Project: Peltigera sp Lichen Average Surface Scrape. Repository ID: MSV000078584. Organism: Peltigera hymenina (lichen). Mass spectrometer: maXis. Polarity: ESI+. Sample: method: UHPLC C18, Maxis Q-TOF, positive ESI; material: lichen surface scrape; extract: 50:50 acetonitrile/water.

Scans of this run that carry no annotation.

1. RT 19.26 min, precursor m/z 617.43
(617.42,100)
(615.58,12)
(615.53,9)
(615.49,19)
(614.45,14)
(228.16,8)
(218.10,8)
(217.10,11)
(133.07,8)
(97.68,8)

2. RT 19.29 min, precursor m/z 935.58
(935.77,15)
(935.57,100)
(868.79,16)
(682.36,14)
(657.34,14)
(577.39,16)
(327.22,16)
(226.95,25)
(159.12,13)
(119.19,13)

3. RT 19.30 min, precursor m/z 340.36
(340.36,100)
(338.35,13)
(337.74,6)
(337.59,7)
(303.30,6)
(268.61,7)
(209.42,7)
(198.96,6)
(139.11,6)
(73.82,6)

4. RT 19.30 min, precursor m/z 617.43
(617.57,13)
(617.54,9)
(617.42,100)
(615.57,14)
(615.44,9)
(614.52,12)
(614.41,13)
(252.13,10)
(217.10,16)
(73.86,9)

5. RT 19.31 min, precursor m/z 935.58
(935.57,100)
(935.22,11)
(931.62,9)
(681.33,12)
(658.36,12)
(519.42,10)
(498.91,10)
(430.91,10)
(226.95,23)
(158.96,11)

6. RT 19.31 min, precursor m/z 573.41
(573.46,21)
(573.40,100)
(571.41,11)
(562.68,10)
(507.15,12)
(368.95,9)
(352.89,9)
(284.26,9)
(173.07,14)
(130.80,10)

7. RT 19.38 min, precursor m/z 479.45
(479.43,100)
(479.15,13)
(463.43,12)
(462.41,20)
(461.42,38)
(441.29,28)
(422.36,17)
(421.35,36)
(322.33,17)
(321.32,20)

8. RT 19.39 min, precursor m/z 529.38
(529.36,100)
(527.40,7)
(527.37,10)
(526.38,13)
(484.33,7)
(447.89,7)
(276.15,7)
(226.95,9)
(192.82,7)
(129.98,8)

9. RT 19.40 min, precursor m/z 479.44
(479.43,100)
(479.33,21)
(462.43,24)
(461.42,58)
(441.29,44)
(323.33,17)
(322.33,15)
(321.32,35)
(217.10,16)
(116.32,17)

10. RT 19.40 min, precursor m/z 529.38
(529.46,10)
(529.37,100)
(527.40,9)
(526.37,7)
(512.42,16)
(362.91,7)
(243.95,6)
(217.10,7)
(177.04,6)
(130.12,6)

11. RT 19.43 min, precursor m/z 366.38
(366.37,100)
(366.15,15)
(349.34,19)
(331.33,14)
(307.29,16)
(306.28,13)
(301.21,13)
(287.29,9)
(268.26,15)
(113.10,10)

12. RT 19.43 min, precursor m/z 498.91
(496.83,12)
(456.32,15)
(403.29,12)
(362.93,27)
(343.42,13)
(295.10,13)
(289.11,12)
(267.10,11)
(226.95,100)
(158.96,18)

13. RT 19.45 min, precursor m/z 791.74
(791.72,100)
(791.51,3)
(789.69,3)
(759.93,2)
(718.90,2)
(694.30,3)
(539.44,3)
(455.30,3)
(226.95,7)
(112.28,2)

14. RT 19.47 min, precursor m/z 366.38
(366.37,100)
(350.35,13)
(349.34,25)
(331.32,18)
(301.21,11)
(254.24,21)
(230.18,9)
(212.17,10)
(138.87,9)
(46.52,9)

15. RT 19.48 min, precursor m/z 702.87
(700.51,25)
(499.90,26)
(498.90,34)
(431.92,26)
(430.91,100)
(429.27,26)
(362.92,37)
(294.93,27)
(226.95,72)
(158.96,45)

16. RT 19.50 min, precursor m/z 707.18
(707.17,100)
(705.57,8)
(705.47,13)
(703.64,7)
(688.66,6)
(686.64,6)
(673.42,7)
(430.91,7)
(226.95,10)
(158.96,12)

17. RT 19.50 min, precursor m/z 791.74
(791.72,100)
(791.49,6)
(791.43,4)
(455.31,5)
(441.29,6)
(363.24,5)
(362.92,4)
(315.25,3)
(226.95,6)
(158.96,5)

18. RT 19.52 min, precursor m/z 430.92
(429.36,6)
(428.33,11)
(363.25,11)
(294.94,7)
(275.12,6)
(226.95,100)
(158.96,13)
(150.18,5)
(138.36,5)
(63.64,6)

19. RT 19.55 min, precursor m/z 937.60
(937.76,14)
(937.59,100)
(935.72,11)
(659.36,20)
(557.61,11)
(362.93,15)
(324.87,12)
(261.13,11)
(226.94,23)
(158.97,19)

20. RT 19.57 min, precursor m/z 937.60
(937.80,12)
(937.59,100)
(935.58,17)
(681.35,13)
(659.37,23)
(362.93,16)
(309.28,12)
(265.97,17)
(226.95,33)
(158.96,16)

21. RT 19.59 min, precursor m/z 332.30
(332.29,100)
(288.95,6)
(265.96,7)
(265.84,8)
(200.92,6)
(190.41,7)
(182.92,6)
(144.06,7)
(129.98,6)
(128.48,6)

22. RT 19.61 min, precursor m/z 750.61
(748.60,4)
(748.50,11)
(747.50,9)
(443.30,9)
(442.30,35)
(441.30,100)
(440.72,5)
(362.93,8)
(345.23,4)
(315.15,4)

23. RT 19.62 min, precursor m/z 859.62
(855.67,10)
(553.46,16)
(461.43,7)
(443.31,10)
(442.30,53)
(441.73,7)
(441.29,100)
(315.15,9)
(226.95,23)
(158.96,15)

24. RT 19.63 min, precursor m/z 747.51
(747.50,50)
(677.59,10)
(495.30,12)
(442.30,42)
(441.30,100)
(362.92,11)
(332.30,19)
(319.21,10)
(315.16,10)
(252.46,9)

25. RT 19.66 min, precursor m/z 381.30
(381.30,100)
(381.18,10)
(374.78,13)
(284.29,9)
(243.94,14)
(226.95,14)
(176.93,9)
(175.96,10)
(158.96,9)
(128.95,10)

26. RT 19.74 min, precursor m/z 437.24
(437.29,13)
(437.24,100)
(437.19,18)
(434.26,12)
(371.17,15)
(357.35,42)
(312.23,12)
(199.31,13)
(54.40,12)
(50.35,14)

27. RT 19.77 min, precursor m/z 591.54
(591.53,25)
(591.40,13)
(589.44,10)
(589.40,15)
(588.55,11)
(575.53,12)
(413.45,9)
(372.49,10)
(230.92,10)
(173.08,100)

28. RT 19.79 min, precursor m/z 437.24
(437.39,15)
(437.23,100)
(435.38,17)
(419.37,11)
(371.16,18)
(358.35,13)
(339.35,20)
(254.77,10)
(200.66,11)
(159.01,15)

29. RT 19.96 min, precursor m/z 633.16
(633.41,13)
(633.15,100)
(631.44,19)
(566.90,9)
(498.90,15)
(430.91,62)
(362.93,52)
(294.95,13)
(226.95,53)
(158.96,37)

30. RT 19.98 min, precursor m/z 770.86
(768.52,12)
(634.88,19)
(567.89,16)
(566.89,22)
(498.90,50)
(430.91,30)
(362.92,25)
(294.94,11)
(226.95,100)
(158.96,24)

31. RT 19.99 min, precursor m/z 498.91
(496.83,11)
(496.32,19)
(466.17,8)
(430.91,12)
(362.97,8)
(362.92,16)
(227.95,16)
(226.95,100)
(158.96,20)
(59.71,8)

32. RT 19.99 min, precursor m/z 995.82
(995.82,7)
(510.41,25)
(509.40,100)
(441.30,7)
(379.92,8)
(362.92,8)
(243.94,9)
(226.95,7)
(158.97,15)
(81.66,6)

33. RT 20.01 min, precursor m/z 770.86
(702.86,14)
(634.88,14)
(567.88,10)
(566.88,22)
(498.90,21)
(430.91,32)
(363.91,11)
(362.92,19)
(226.95,100)
(158.96,20)

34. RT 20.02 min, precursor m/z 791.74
(791.72,100)
(791.60,13)
(759.47,10)
(757.48,9)
(671.05,8)
(545.55,10)
(430.91,12)
(306.89,11)
(226.95,50)
(158.96,9)

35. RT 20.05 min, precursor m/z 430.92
(431.29,8)
(428.20,7)
(410.38,8)
(371.18,6)
(362.92,14)
(237.33,7)
(226.95,100)
(158.96,16)
(80.04,6)
(52.44,6)

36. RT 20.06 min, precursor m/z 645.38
(645.49,26)
(645.36,11)
(643.54,13)
(511.39,28)
(510.40,52)
(509.39,100)
(362.93,13)
(226.95,28)
(158.96,39)
(87.01,10)

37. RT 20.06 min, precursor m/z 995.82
(995.80,17)
(511.40,10)
(510.40,42)
(509.39,100)
(441.30,6)
(430.91,6)
(410.38,5)
(409.39,6)
(362.93,9)
(226.95,16)

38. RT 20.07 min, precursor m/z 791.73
(791.72,100)
(789.52,10)
(723.51,10)
(598.86,10)
(444.86,10)
(442.32,10)
(362.92,15)
(226.95,27)
(158.97,21)
(142.93,10)

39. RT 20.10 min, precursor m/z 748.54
(748.53,100)
(748.37,9)
(745.48,12)
(699.49,7)
(509.39,9)
(355.88,9)
(336.26,7)
(270.98,8)
(265.97,9)
(226.95,21)

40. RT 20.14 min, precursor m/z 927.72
(525.38,11)
(442.30,39)
(441.30,100)
(288.92,10)
(268.20,10)
(262.14,18)
(261.13,25)
(226.95,13)
(226.90,11)
(158.96,10)

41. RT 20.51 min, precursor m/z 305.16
(305.16,100)
(283.87,6)
(281.89,5)
(281.86,5)
(280.86,13)
(272.56,5)
(262.86,7)
(245.89,5)
(111.80,4)
(106.36,4)
